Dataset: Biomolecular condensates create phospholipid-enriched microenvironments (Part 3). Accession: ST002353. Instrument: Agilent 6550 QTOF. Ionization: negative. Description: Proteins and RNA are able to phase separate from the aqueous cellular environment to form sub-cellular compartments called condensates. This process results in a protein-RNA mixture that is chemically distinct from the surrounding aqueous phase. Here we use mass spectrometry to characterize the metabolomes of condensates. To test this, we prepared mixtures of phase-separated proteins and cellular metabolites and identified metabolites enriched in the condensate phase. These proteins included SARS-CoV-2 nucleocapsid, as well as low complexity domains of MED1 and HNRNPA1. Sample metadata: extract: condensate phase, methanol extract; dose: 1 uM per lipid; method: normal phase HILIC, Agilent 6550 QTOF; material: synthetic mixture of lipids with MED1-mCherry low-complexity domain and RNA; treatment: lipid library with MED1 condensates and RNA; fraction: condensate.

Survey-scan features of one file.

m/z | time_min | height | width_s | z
276.045 | 8.68 | 2.9e4 | 12 | -
119.035 | 8.68 | 1.5e4 | 67 | -
418.076 | 8.68 | 1.4e4 | 42 | -
373.053 | 8.68 | 1.2e4 | 6 | -
403.010 | 8.68 | 1.1e4 | 18 | -
218.991 | 8.68 | 1.1e4 | 52 | -
794.396 | 8.70 | 2.1e4 | 10 | 1
336.042 | 8.70 | 1.4e4 | 4 | -
708.481 | 8.70 | 1.3e4 | 9 | -
284.049 | 8.70 | 1.2e4 | 22 | -
912.520 | 8.70 | 1.1e4 | 21 | -
934.339 | 8.70 | 9.6e3 | 4 | -
130.994 | 8.71 | 2.1e4 | 73 | -
854.409 | 8.71 | 1.7e4 | 20 | -
275.088 | 8.71 | 1.5e4 | 15 | -
100.005 | 8.71 | 1.5e4 | 56 | -
525.143 | 8.71 | 1.4e4 | 4 | -
856.363 | 8.71 | 1.3e4 | 21 | -
915.379 | 8.71 | 1.3e4 | 21 | -
1339.832 | 8.73 | 1.2e4 | 15 | -
176.998 | 8.73 | 1.1e4 | 4 | -
174.088 | 8.75 | 2.3e4 | 24 | -
147.030 | 8.75 | 1.6e4 | 13 | -
325.310 | 8.75 | 1.1e4 | 52 | -
477.738 | 8.75 | 8.7e3 | 16 | -
171.139 | 8.76 | 3.9e4 | 117 | -
233.079 | 8.76 | 2.2e4 | 9 | -
1077.193 | 8.76 | 2.0e4 | 15 | 1
242.148 | 8.76 | 2.0e4 | 61 | -
883.504 | 8.76 | 2.0e4 | 12 | -
209.155 | 8.76 | 1.2e4 | 34 | -
337.204 | 8.76 | 1.1e4 | 51 | -
260.444 | 8.76 | 9.3e3 | 7 | -
169.017 | 8.78 | 4.3e4 | 156 | -
1062.686 | 8.78 | 2.7e4 | 10 | 2
225.146 | 8.78 | 1.4e4 | 51 | -
1373.905 | 8.78 | 1.2e4 | 7 | -
143.108 | 8.80 | 2.7e4 | 78 | -
153.056 | 8.80 | 2.3e4 | 43 | -
129.092 | 8.80 | 1.9e4 | 67 | -
199.098 | 8.80 | 1.2e4 | 51 | -
281.248 | 8.80 | 1.1e4 | 52 | -
103.004 | 8.80 | 1.1e4 | 52 | -
606.413 | 8.81 | 2.0e4 | 14 | -
143.073 | 8.81 | 1.8e4 | 53 | -
393.267 | 8.81 | 1.4e4 | 39 | -
243.062 | 8.81 | 1.3e4 | 8 | -
265.108 | 8.81 | 1.3e4 | 40 | -
199.170 | 8.83 | 4.5e4 | 106 | -
157.123 | 8.83 | 3.8e4 | 90 | -
211.134 | 8.83 | 3.2e4 | 75 | -
666.434 | 8.83 | 3.1e4 | 16 | 1
129.056 | 8.83 | 2.6e4 | 69 | -
185.155 | 8.83 | 2.5e4 | 70 | -
236.141 | 8.83 | 2.4e4 | 69 | -
1077.695 | 8.83 | 2.2e4 | 14 | 1
353.212 | 8.83 | 1.6e4 | 35 | -
250.146 | 8.83 | 1.6e4 | 52 | -
247.170 | 8.83 | 1.6e4 | 46 | -
279.195 | 8.83 | 1.6e4 | 42 | -
121.030 | 8.83 | 1.3e4 | 51 | -
213.150 | 8.83 | 1.3e4 | 52 | -
205.160 | 8.83 | 1.2e4 | 52 | -
367.213 | 8.83 | 1.1e4 | 29 | -
267.233 | 8.83 | 1.1e4 | 29 | -
691.397 | 8.83 | 7.8e3 | 5 | -
159.067 | 8.85 | 3.8e4 | 21 | -
171.102 | 8.85 | 3.1e4 | 38 | -
227.040 | 8.85 | 2.8e4 | 63 | -
365.236 | 8.85 | 2.2e4 | 54 | -
227.130 | 8.85 | 1.9e4 | 43 | -
101.061 | 8.85 | 1.8e4 | 56 | -
231.175 | 8.85 | 1.8e4 | 44 | -
195.139 | 8.85 | 1.8e4 | 22 | -
219.101 | 8.85 | 1.8e4 | 36 | -
199.134 | 8.85 | 1.7e4 | 52 | -
762.453 | 8.85 | 1.5e4 | 17 | -
308.188 | 8.85 | 1.4e4 | 52 | -
227.165 | 8.85 | 1.4e4 | 29 | -
251.094 | 8.85 | 1.3e4 | 36 | -
257.139 | 8.85 | 1.1e4 | 50 | -
655.420 | 8.85 | 1.1e4 | 52 | -
297.166 | 8.85 | 1.0e4 | 6 | -
1388.413 | 8.85 | 7.5e3 | 4 | -
283.154 | 8.85 | 7.3e3 | 6 | -
207.139 | 8.86 | 3.8e4 | 87 | -
352.216 | 8.86 | 3.7e4 | 84 | -
253.144 | 8.86 | 2.8e4 | 51 | -
213.186 | 8.86 | 2.7e4 | 70 | -
269.139 | 8.86 | 2.6e4 | 68 | -
275.165 | 8.86 | 2.5e4 | 68 | -
419.173 | 8.86 | 2.1e4 | 51 | -
295.157 | 8.86 | 1.6e4 | 53 | -
157.088 | 8.86 | 1.6e4 | 47 | -
795.420 | 8.86 | 1.3e4 | 11 | -
201.113 | 8.86 | 1.2e4 | 43 | -
195.066 | 8.86 | 1.0e4 | 21 | -
407.158 | 8.86 | 9.8e3 | 4 | -
215.128 | 8.86 | 9.8e3 | 18 | -
115.040 | 8.86 | 9.6e3 | 4 | -
220.045 | 8.86 | 9.1e3 | 8 | -
229.144 | 8.86 | 8.6e3 | 7 | -
753.468 | 8.88 | 4.6e4 | 14 | 1
304.115 | 8.88 | 3.1e4 | 20 | -
297.279 | 8.88 | 2.3e4 | 72 | -
656.409 | 8.88 | 1.8e4 | 20 | 1
794.938 | 8.88 | 1.4e4 | 11 | -
302.995 | 8.88 | 1.4e4 | 7 | -
311.295 | 8.88 | 1.2e4 | 52 | -
231.005 | 8.88 | 9.0e3 | 5 | -
227.092 | 8.88 | 8.7e3 | 10 | -
281.068 | 8.88 | 7.9e3 | 13 | -
389.165 | 8.88 | 7.1e3 | 4 | -
88.040 | 8.90 | 3.7e4 | 15 | -
208.934 | 8.90 | 2.5e4 | 13 | -
345.147 | 8.90 | 1.9e4 | 20 | -
281.102 | 8.90 | 1.6e4 | 55 | -
210.932 | 8.90 | 1.4e4 | 12 | -
201.077 | 8.90 | 1.3e4 | 14 | -
339.192 | 8.90 | 1.2e4 | 13 | -
329.153 | 8.90 | 9.9e3 | 8 | -
236.104 | 8.90 | 9.0e3 | 14 | -
241.006 | 8.90 | 8.5e3 | 21 | -
126.092 | 8.90 | 7.9e3 | 8 | -
113.989 | 8.90 | 7.9e3 | 10 | -
481.022 | 8.90 | 6.3e3 | 5 | -
932.338 | 8.91 | 3.3e4 | 23 | 1
914.377 | 8.91 | 2.3e4 | 23 | -
156.030 | 8.91 | 1.9e4 | 11 | -
161.045 | 8.91 | 1.9e4 | 9 | -
794.395 | 8.91 | 1.9e4 | 8 | -
131.945 | 8.91 | 1.4e4 | 52 | -
191.999 | 8.91 | 1.0e4 | 9 | -
222.951 | 8.91 | 1.0e4 | 6 | -
221.019 | 8.91 | 7.7e3 | 10 | -
519.021 | 8.91 | 7.4e3 | 7 | -
237.003 | 8.91 | 7.3e3 | 14 | -
346.018 | 8.91 | 7.0e3 | 5 | -
854.361 | 8.93 | 4.2e4 | 23 | 1
244.989 | 8.93 | 2.2e4 | 71 | -
797.431 | 8.93 | 2.1e4 | 7 | 2
204.017 | 8.93 | 1.1e4 | 11 | -
321.002 | 8.93 | 1.0e4 | 12 | -
218.989 | 8.93 | 1.0e4 | 9 | -
273.090 | 8.93 | 9.7e3 | 8 | -
385.006 | 8.93 | 8.9e3 | 27 | -
113.926 | 8.93 | 8.0e3 | 12 | -
101.934 | 8.93 | 7.1e3 | 7 | -
339.197 | 8.95 | 1.5e4 | 21 | -
294.091 | 8.95 | 9.8e3 | 25 | -
297.159 | 8.95 | 9.5e3 | 21 | -
135.971 | 8.95 | 9.0e3 | 26 | -
276.039 | 8.95 | 8.3e3 | 8 | -
485.015 | 8.95 | 7.5e3 | 24 | -
297.011 | 8.95 | 6.8e3 | 22 | -
487.713 | 8.96 | 3.5e4 | 8 | 2
488.712 | 8.96 | 2.7e4 | 8 | 2
173.047 | 8.96 | 2.0e4 | 7 | -
435.082 | 8.96 | 1.6e4 | 26 | -
210.006 | 8.96 | 1.5e4 | 15 | -
183.003 | 8.96 | 1.3e4 | 27 | -
317.028 | 8.96 | 1.3e4 | 9 | -
301.025 | 8.96 | 1.3e4 | 12 | -
142.996 | 8.96 | 1.3e4 | 53 | -
568.325 | 8.96 | 9.7e3 | 6 | -
248.027 | 8.96 | 8.9e3 | 6 | -
204.992 | 8.96 | 8.9e3 | 16 | -
127.002 | 8.96 | 8.8e3 | 27 | -
289.006 | 8.96 | 8.0e3 | 16 | -
298.023 | 8.96 | 7.7e3 | 20 | -
236.004 | 8.96 | 7.5e3 | 21 | -
302.017 | 8.96 | 7.0e3 | 5 | -
369.009 | 8.98 | 1.9e4 | 6 | -
974.432 | 8.98 | 1.6e4 | 7 | -
708.079 | 8.98 | 1.1e4 | 15 | -
976.431 | 8.98 | 1.0e4 | 5 | -
573.696 | 8.98 | 1.0e4 | 6 | -
196.031 | 8.98 | 9.9e3 | 10 | -
170.012 | 8.98 | 8.9e3 | 25 | -
469.020 | 8.98 | 8.7e3 | 12 | -
187.998 | 8.98 | 8.5e3 | 19 | -
196.984 | 8.98 | 8.1e3 | 9 | -
499.017 | 8.98 | 7.6e3 | 17 | -
401.020 | 8.98 | 7.6e3 | 23 | -
191.037 | 8.98 | 7.3e3 | 9 | -
531.019 | 8.98 | 7.2e3 | 20 | -
402.017 | 8.98 | 7.2e3 | 8 | -
212.058 | 8.98 | 7.2e3 | 8 | -
114.934 | 8.98 | 6.9e3 | 24 | -
485.011 | 8.98 | 6.9e3 | 8 | -
537.020 | 8.98 | 6.8e3 | 9 | -
229.069 | 8.99 | 3.3e4 | 8 | -
94.981 | 8.99 | 2.9e4 | 95 | -
266.930 | 8.99 | 2.6e4 | 21 | -
118.051 | 8.99 | 2.2e4 | 10 | -
267.015 | 8.99 | 1.5e4 | 27 | -
616.058 | 8.99 | 1.4e4 | 56 | -
112.937 | 8.99 | 1.2e4 | 24 | -
363.011 | 8.99 | 1.2e4 | 23 | -
294.983 | 8.99 | 1.2e4 | 34 | -
376.025 | 8.99 | 9.6e3 | 26 | -
368.017 | 8.99 | 8.3e3 | 21 | -
182.016 | 8.99 | 8.0e3 | 25 | -
365.014 | 8.99 | 7.8e3 | 14 | -
181.027 | 8.99 | 7.7e3 | 19 | -
453.010 | 8.99 | 7.7e3 | 19 | -
381.013 | 8.99 | 7.4e3 | 13 | -
461.018 | 8.99 | 7.0e3 | 11 | -
281.010 | 8.99 | 6.3e3 | 6 | -
358.006 | 9.01 | 2.1e4 | 11 | -
367.012 | 9.01 | 1.9e4 | 24 | -
374.984 | 9.01 | 1.8e4 | 5 | -
306.001 | 9.01 | 1.5e4 | 9 | -
376.987 | 9.01 | 1.4e4 | 9 | -
548.944 | 9.01 | 1.3e4 | 4 | -
261.031 | 9.01 | 1.1e4 | 20 | -
307.009 | 9.01 | 9.7e3 | 23 | -
273.014 | 9.01 | 9.7e3 | 14 | -
372.867 | 9.01 | 9.6e3 | 10 | -
206.017 | 9.01 | 9.2e3 | 26 | -
459.004 | 9.01 | 8.3e3 | 22 | -
239.027 | 9.01 | 8.0e3 | 10 | -
197.021 | 9.01 | 7.9e3 | 20 | -
140.988 | 9.01 | 7.8e3 | 15 | -
448.027 | 9.01 | 7.7e3 | 8 | -
372.017 | 9.01 | 7.6e3 | 8 | -
237.147 | 9.01 | 6.9e3 | 9 | -
208.022 | 9.01 | 6.7e3 | 7 | -
352.059 | 9.03 | 4.0e4 | 7 | -
215.058 | 9.03 | 2.1e4 | 9 | -
175.995 | 9.03 | 1.9e4 | 12 | -
176.997 | 9.03 | 1.8e4 | 25 | -
430.835 | 9.03 | 1.2e4 | 8 | -
158.939 | 9.03 | 9.4e3 | 25 | -
450.024 | 9.03 | 9.0e3 | 17 | -
177.994 | 9.03 | 8.7e3 | 6 | -
284.015 | 9.03 | 7.9e3 | 14 | -
339.013 | 9.03 | 7.8e3 | 11 | -
437.015 | 9.03 | 7.6e3 | 24 | -
318.011 | 9.03 | 7.6e3 | 5 | -
299.016 | 9.03 | 7.4e3 | 10 | -
265.005 | 9.03 | 7.2e3 | 7 | -
471.014 | 9.03 | 6.4e3 | 9 | -
185.057 | 9.04 | 2.8e4 | 17 | -
97.961 | 9.04 | 2.1e4 | 22 | -
323.070 | 9.04 | 1.2e4 | 9 | -
166.017 | 9.04 | 1.1e4 | 16 | -
505.015 | 9.04 | 7.9e3 | 22 | -
276.036 | 9.04 | 6.5e3 | 6 | -
60.017 | 9.06 | 4.5e4 | 239 | -
195.906 | 9.06 | 2.7e4 | 24 | -
438.014 | 9.06 | 2.0e4 | 16 | 1
359.001 | 9.06 | 1.7e4 | 17 | -
420.009 | 9.06 | 1.5e4 | 13 | -
141.067 | 9.06 | 1.1e4 | 13 | -
423.012 | 9.06 | 1.0e4 | 26 | -
405.014 | 9.06 | 1.0e4 | 18 | -
283.014 | 9.06 | 8.7e3 | 10 | -
269.004 | 9.06 | 8.1e3 | 16 | -
285.999 | 9.06 | 8.0e3 | 9 | -
272.018 | 9.06 | 7.4e3 | 10 | -
177.935 | 9.06 | 7.4e3 | 7 | -
467.021 | 9.08 | 2.5e4 | 13 | -
968.438 | 9.08 | 1.8e4 | 10 | 1
570.699 | 9.08 | 1.2e4 | 9 | 2
215.680 | 9.08 | 1.2e4 | 19 | -
284.941 | 9.08 | 1.1e4 | 18 | -
329.019 | 9.08 | 1.1e4 | 23 | -
205.026 | 9.08 | 7.8e3 | 5 | -
173.499 | 9.10 | 3.7e4 | 13 | -
275.050 | 9.10 | 2.7e4 | 15 | -
182.989 | 9.10 | 1.8e4 | 29 | -
330.893 | 9.10 | 1.7e4 | 17 | -
156.928 | 9.10 | 1.6e4 | 19 | -
703.009 | 9.10 | 1.5e4 | 10 | 1
272.923 | 9.10 | 1.4e4 | 19 | -
216.995 | 9.10 | 9.9e3 | 19 | -
296.922 | 9.10 | 9.6e3 | 15 | -
469.011 | 9.10 | 9.1e3 | 12 | -
399.015 | 9.10 | 8.8e3 | 26 | -
473.019 | 9.10 | 8.0e3 | 12 | -
491.013 | 9.10 | 7.6e3 | 17 | -
461.015 | 9.10 | 7.2e3 | 14 | -
545.019 | 9.10 | 7.1e3 | 8 | -
253.914 | 9.11 | 4.3e4 | 19 | -
449.018 | 9.11 | 1.8e4 | 20 | -
225.012 | 9.11 | 1.3e4 | 21 | -
755.058 | 9.11 | 1.1e4 | 8 | -
708.087 | 9.11 | 1.0e4 | 8 | -
720.997 | 9.11 | 9.2e3 | 7 | -
375.004 | 9.11 | 9.2e3 | 5 | -
431.013 | 9.11 | 8.9e3 | 10 | -
451.013 | 9.11 | 8.5e3 | 18 | -
707.014 | 9.11 | 8.3e3 | 10 | -
139.999 | 9.11 | 7.7e3 | 19 | -
257.003 | 9.11 | 7.5e3 | 11 | -
254.912 | 9.13 | 4.6e4 | 21 | -
716.997 | 9.13 | 2.7e4 | 11 | 1
699.008 | 9.13 | 2.4e4 | 9 | 1
419.035 | 9.13 | 1.8e4 | 23 | -
196.904 | 9.13 | 1.4e4 | 21 | -
302.009 | 9.13 | 1.4e4 | 16 | -
270.993 | 9.13 | 1.3e4 | 11 | -
305.011 | 9.13 | 1.0e4 | 19 | -
610.066 | 9.13 | 1.0e4 | 9 | -
268.014 | 9.13 | 9.0e3 | 24 | -
270.008 | 9.13 | 8.3e3 | 20 | -
457.017 | 9.13 | 8.1e3 | 10 | -
487.020 | 9.13 | 7.9e3 | 22 | -
421.013 | 9.13 | 7.7e3 | 20 | -
493.016 | 9.13 | 6.9e3 | 18 | -
253.001 | 9.14 | 2.5e4 | 29 | -
220.989 | 9.14 | 2.2e4 | 77 | -
464.977 | 9.14 | 1.9e4 | 7 | -
393.015 | 9.14 | 1.1e4 | 22 | -
435.010 | 9.14 | 9.3e3 | 23 | -
634.058 | 9.14 | 7.5e3 | 18 | -
258.015 | 9.14 | 7.5e3 | 7 | -
642.071 | 9.14 | 7.3e3 | 5 | -
318.017 | 9.14 | 6.9e3 | 5 | -
265.010 | 9.14 | 6.3e3 | 6 | -
370.984 | 9.16 | 3.7e4 | 14 | -
173.958 | 9.16 | 2.9e4 | 74 | -
227.037 | 9.16 | 1.8e4 | 11 | -
890.961 | 9.16 | 1.3e4 | 10 | -
190.999 | 9.16 | 1.3e4 | 15 | -
370.057 | 9.16 | 1.3e4 | 21 | -
753.061 | 9.16 | 1.2e4 | 9 | -
374.897 | 9.16 | 1.2e4 | 19 | -
413.022 | 9.16 | 1.2e4 | 24 | -
892.961 | 9.16 | 1.2e4 | 10 | -
520.971 | 9.16 | 1.1e4 | 11 | -
546.953 | 9.16 | 1.0e4 | 11 | -
468.023 | 9.16 | 8.3e3 | 20 | -
429.018 | 9.16 | 8.0e3 | 22 | -
128.997 | 9.16 | 6.7e3 | 8 | -
369.060 | 9.18 | 3.8e4 | 22 | -
370.007 | 9.18 | 1.5e4 | 7 | -
528.958 | 9.18 | 7.7e3 | 5 | -
351.049 | 9.19 | 4.7e4 | 18 | -
247.057 | 9.19 | 3.2e4 | 11 | -
215.348 | 9.19 | 2.3e4 | 22 | -
441.009 | 9.19 | 1.1e4 | 18 | -
324.918 | 9.19 | 1.1e4 | 20 | -
285.995 | 9.19 | 9.7e3 | 7 | -
269.000 | 9.19 | 8.3e3 | 8 | -
216.013 | 9.19 | 8.2e3 | 16 | -
333.032 | 9.21 | 1.7e4 | 17 | -
258.921 | 9.21 | 1.5e4 | 18 | -
467.011 | 9.21 | 1.5e4 | 5 | -
306.908 | 9.21 | 1.3e4 | 24 | -
455.010 | 9.21 | 1.1e4 | 25 | -
358.054 | 9.21 | 1.1e4 | 20 | -
248.023 | 9.21 | 9.6e3 | 12 | -
192.911 | 9.21 | 9.5e3 | 19 | -
344.039 | 9.23 | 4.7e4 | 27 | -
145.039 | 9.23 | 4.3e4 | 14 | -
154.949 | 9.23 | 4.0e4 | 99 | -
493.076 | 9.23 | 2.6e4 | 10 | -
454.000 | 9.23 | 2.4e4 | 20 | -
352.050 | 9.23 | 2.4e4 | 11 | 2
234.994 | 9.23 | 2.0e4 | 34 | -
260.088 | 9.23 | 1.8e4 | 8 | -
117.928 | 9.23 | 1.7e4 | 54 | -
272.885 | 9.23 | 1.5e4 | 20 | -
338.012 | 9.23 | 1.4e4 | 24 | -
304.077 | 9.23 | 1.4e4 | 11 | -
620.927 | 9.23 | 1.4e4 | 8 | -
133.032 | 9.23 | 1.4e4 | 8 | -
191.019 | 9.23 | 1.3e4 | 6 | -
353.212 | 9.23 | 1.3e4 | 11 | -
235.923 | 9.23 | 1.2e4 | 24 | -
508.047 | 9.23 | 1.1e4 | 52 | -
418.028 | 9.23 | 1.1e4 | 38 | -
314.925 | 9.23 | 1.1e4 | 9 | -
358.018 | 9.23 | 1.1e4 | 4 | -
598.945 | 9.23 | 1.0e4 | 7 | -
283.013 | 9.23 | 9.8e3 | 7 | -
282.028 | 9.23 | 9.0e3 | 21 | -
266.023 | 9.23 | 8.6e3 | 22 | -
353.342 | 9.23 | 8.0e3 | 4 | -
339.011 | 9.23 | 8.0e3 | 12 | -
411.013 | 9.23 | 8.0e3 | 17 | -
549.020 | 9.23 | 6.9e3 | 6 | -
201.113 | 9.23 | 6.8e3 | 4 | -
186.974 | 9.24 | 4.1e4 | 91 | -
350.914 | 9.24 | 2.8e4 | 11 | 1
325.181 | 9.24 | 2.7e4 | 86 | -
307.191 | 9.24 | 2.2e4 | 65 | -
247.093 | 9.24 | 2.2e4 | 37 | -
334.016 | 9.24 | 2.1e4 | 22 | -
265.146 | 9.24 | 2.0e4 | 65 | -
157.001 | 9.24 | 1.9e4 | 64 | -
116.035 | 9.24 | 1.8e4 | 21 | -
352.858 | 9.24 | 1.7e4 | 7 | -
335.901 | 9.24 | 1.5e4 | 8 | -
497.157 | 9.24 | 1.5e4 | 20 | -
434.862 | 9.24 | 1.3e4 | 19 | -
288.950 | 9.24 | 1.3e4 | 24 | -
474.842 | 9.24 | 1.3e4 | 5 | -
